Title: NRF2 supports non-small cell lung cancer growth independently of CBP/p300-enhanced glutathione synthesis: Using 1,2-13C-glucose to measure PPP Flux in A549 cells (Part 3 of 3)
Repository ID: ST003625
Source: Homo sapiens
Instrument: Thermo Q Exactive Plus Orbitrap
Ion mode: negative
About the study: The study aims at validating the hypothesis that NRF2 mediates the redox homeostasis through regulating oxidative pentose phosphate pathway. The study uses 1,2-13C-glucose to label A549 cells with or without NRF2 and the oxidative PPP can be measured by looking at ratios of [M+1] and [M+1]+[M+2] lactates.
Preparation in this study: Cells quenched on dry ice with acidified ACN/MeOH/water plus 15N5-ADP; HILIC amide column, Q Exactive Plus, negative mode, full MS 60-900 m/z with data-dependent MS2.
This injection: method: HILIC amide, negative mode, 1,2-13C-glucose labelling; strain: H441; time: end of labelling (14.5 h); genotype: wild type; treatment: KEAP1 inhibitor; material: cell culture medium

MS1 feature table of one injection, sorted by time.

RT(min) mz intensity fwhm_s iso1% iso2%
1.87 211.073 1.3e5 1 - -
1.87 155.035 1.3e5 1 - -
1.87 143.035 1.2e5 1 19 -
1.87 239.105 1.2e5 1 - -
1.87 89.014 1.1e5 3 - -
1.87 204.088 9.9e4 1 - -
1.88 119.016 6.0e5 9 - -
1.88 381.881 3.1e5 38 - -
1.88 256.961 1.1e5 19 - -
1.88 127.000 5.9e5 23 - -
1.88 122.035 2.8e5 3 - -
1.88 249.100 2.7e5 6 - -
1.88 174.078 1.1e5 2 - -
1.89 109.039 1.2e6 3 - -
1.89 145.051 9.1e5 1 - -
1.89 124.050 6.4e5 2 - -
1.89 92.024 6.4e5 3 - -
1.89 134.893 6.2e5 6 - -
1.89 133.051 5.9e5 1 - -
1.89 118.040 5.5e5 2 - -
1.89 121.051 4.3e5 2 - -
1.89 136.050 3.7e5 3 - -
1.89 148.051 3.1e5 2 - -
1.89 134.071 2.7e5 4 - -
1.89 96.055 2.1e5 3 - -
1.89 149.046 1.9e5 3 - -
1.89 146.071 1.9e5 3 - -
1.89 205.072 1.6e5 3 - -
1.89 175.062 1.6e5 3 - -
1.89 184.062 1.3e5 2 - -
1.89 189.077 1.3e5 3 - -
1.89 162.066 1.2e5 1 - -
1.89 121.040 1.2e5 3 - -
1.89 212.094 1.1e5 2 - -
1.89 158.071 9.8e4 2 - -
1.89 68.013 4.5e5 1 - -
1.89 66.008 3.2e5 1 - -
1.89 138.066 2.9e5 3 - -
1.89 104.024 2.4e5 1 - -
1.89 90.008 2.3e5 2 - -
1.89 67.029 1.3e5 1 - -
1.89 117.020 1.3e5 4 - -
1.89 80.024 1.2e5 2 - -
1.90 119.034 8.2e5 4 - -
1.90 119.016 6.3e5 1 - -
1.90 178.050 1.2e5 8 - -
1.90 390.847 1.1e5 11 - -
1.91 161.913 1.5e5 7 - -
1.91 114.933 3.5e5 9 - -
1.91 248.846 2.7e5 4 - -
1.91 238.134 1.0e5 7 - -
1.93 134.893 9.8e5 6 - -
1.93 119.034 8.7e5 4 - -
1.93 158.938 7.4e5 9 4 -
1.93 117.927 7.4e5 5 - -
1.93 135.894 1.1e5 6 - -
1.93 160.910 1.4e6 13 - -
1.93 121.028 7.6e5 1 - -
1.93 114.935 2.3e5 14 - -
1.95 249.100 2.6e5 4 - -
1.96 119.016 6.6e5 6 - -
1.96 98.023 5.8e5 5 - -
1.96 109.039 1.3e6 3 - -
1.96 132.056 8.1e5 2 - -
1.96 213.089 1.8e5 2 - -
1.96 107.037 1.2e5 2 - -
1.96 89.013 1.0e5 1 - -
1.99 127.000 5.4e5 7 - -
1.99 117.927 4.9e5 7 - -
1.99 248.846 2.4e5 4 - -
1.99 337.906 3.1e5 51 - -
2.00 83.024 1.3e6 1 - -
2.00 107.035 1.2e6 1 - -
2.00 91.029 1.1e6 2 - -
2.00 98.023 8.6e5 3 - -
2.00 107.043 8.0e5 1 - -
2.00 133.051 5.3e5 1 - -
2.00 120.055 5.2e5 1 - -
2.00 171.067 4.4e5 1 - -
2.00 159.067 3.8e5 1 - -
2.00 110.035 3.1e5 1 - -
2.00 136.050 2.7e5 1 - -
2.00 97.039 2.5e5 1 - -
2.00 150.066 2.2e5 1 - -
2.00 138.066 2.2e5 1 - -
2.00 134.071 2.1e5 1 - -
2.00 104.024 1.5e5 1 - -
2.00 108.055 1.2e5 1 - -
2.00 212.094 1.1e5 1 - -
2.00 146.054 9.7e4 3 - -
2.02 109.039 1.3e6 1 - -
2.02 145.051 1.1e6 1 - -
2.02 132.056 9.1e5 1 - -
2.02 130.040 7.2e5 1 - -
2.02 144.056 2.5e5 1 - -
2.02 96.055 2.4e5 1 - -
2.02 107.037 1.7e5 1 - -
2.02 205.072 1.5e5 2 - -
2.02 106.075 1.3e5 1 - -
2.03 119.034 7.4e5 7 - -
